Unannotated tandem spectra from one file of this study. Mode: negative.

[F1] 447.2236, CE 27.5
59.0125 : 1.000
71.0125 : 0.119
72.9917 : 0.037
85.0282 : 0.032
89.0233 : 0.148
101.0232 : 0.057
113.0232 : 0.054
119.0337 : 0.051
179.0552 : 0.047
284.0323 : 0.059
297.0387 : 0.049
299.0559 : 0.084
327.0508 : 0.476
328.0539 : 0.050

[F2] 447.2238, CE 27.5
59.0125 : 1.000
61.9870 : 0.076
71.0125 : 0.292
73.0282 : 0.090
85.0282 : 0.094
89.0232 : 0.140
101.0232 : 0.236
113.0233 : 0.140
119.0342 : 0.061
161.0447 : 0.176
285.0403 : 0.052
327.0513 : 0.086
387.2028 : 0.323
388.2064 : 0.060

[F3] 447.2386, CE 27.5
133.0285 : 0.221
134.0366 : 0.049
135.0441 : 0.335
137.0235 : 0.023
152.9950 : 0.025
161.0234 : 1.000
162.0269 : 0.048
179.0342 : 0.115
285.2071 : 0.101
429.2281 : 0.023
447.2386 : 0.639

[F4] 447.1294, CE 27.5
55.0176 : 0.043
59.0126 : 0.041
69.0332 : 1.000
95.0125 : 0.025
97.0283 : 0.219
99.0076 : 0.240
141.0184 : 0.070
185.0083 : 0.435
203.0191 : 0.072
211.1331 : 0.082
261.1125 : 0.034
299.0569 : 0.028
327.0510 : 0.153
357.0623 : 0.032

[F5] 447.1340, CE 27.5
62.9627 : 0.012
78.9577 : 0.466
96.9683 : 0.027
148.9999 : 0.199
152.9948 : 0.045
158.9241 : 0.017
179.0107 : 0.025
205.1596 : 0.017
417.1227 : 0.011
431.1004 : 0.028
447.1339 : 1.000

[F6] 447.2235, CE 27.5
59.0125 : 1.000
71.0125 : 0.078
85.0282 : 0.027
89.0232 : 0.033
101.0232 : 0.043
113.0233 : 0.036
161.0445 : 0.085
189.1275 : 0.023
207.1383 : 0.020

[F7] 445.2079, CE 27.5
59.0125 : 1.000
61.9870 : 0.049
70.9948 : 0.034
71.0125 : 0.157
89.0231 : 0.235
101.0232 : 0.083
113.0233 : 0.065
119.0338 : 0.095
123.0440 : 0.120
146.0363 : 0.068
161.0450 : 0.034
161.0602 : 0.093
179.0554 : 0.105
195.0479 : 0.181

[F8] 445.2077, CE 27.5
59.0125 : 1.000
71.0125 : 0.181
72.9919 : 0.021
83.0490 : 0.030
85.0280 : 0.041
89.0231 : 0.273
101.0233 : 0.087
113.0232 : 0.079
119.0339 : 0.098
123.0078 : 0.023
143.0340 : 0.029
155.9878 : 0.025
161.0447 : 0.027
179.0552 : 0.156

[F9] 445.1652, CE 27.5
59.0125 : 0.060
93.0333 : 0.093
117.0335 : 0.357
119.0491 : 0.910
120.0526 : 0.047
121.0284 : 0.177
131.0491 : 0.055
145.0285 : 0.968
146.0315 : 0.054
149.0597 : 0.034
163.0392 : 1.000
164.0425 : 0.040
251.1073 : 0.071
445.1653 : 0.962

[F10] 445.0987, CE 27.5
59.0125 : 0.124
71.0125 : 0.211
75.0075 : 0.102
85.0282 : 0.208
87.0076 : 0.073
113.0233 : 0.285
123.0442 : 0.372
133.0284 : 0.161
151.0394 : 0.075
177.0185 : 0.732
195.0292 : 0.118
249.0614 : 0.264
267.0720 : 1.000
445.0977 : 0.542

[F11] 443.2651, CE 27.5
59.0125 : 1.000
91.0389 : 0.039
119.0487 : 0.026
163.0392 : 0.033
181.0493 : 0.022
197.1174 : 0.049
291.1969 : 0.039
309.2076 : 0.123

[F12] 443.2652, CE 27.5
59.0125 : 1.000
75.0074 : 0.027
309.2065 : 0.033

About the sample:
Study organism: Cyperus rotundus
Instrument: Q Exactive
Data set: Reference metabolome of Cyperus rotundus, several tissues, redundant spectra removed
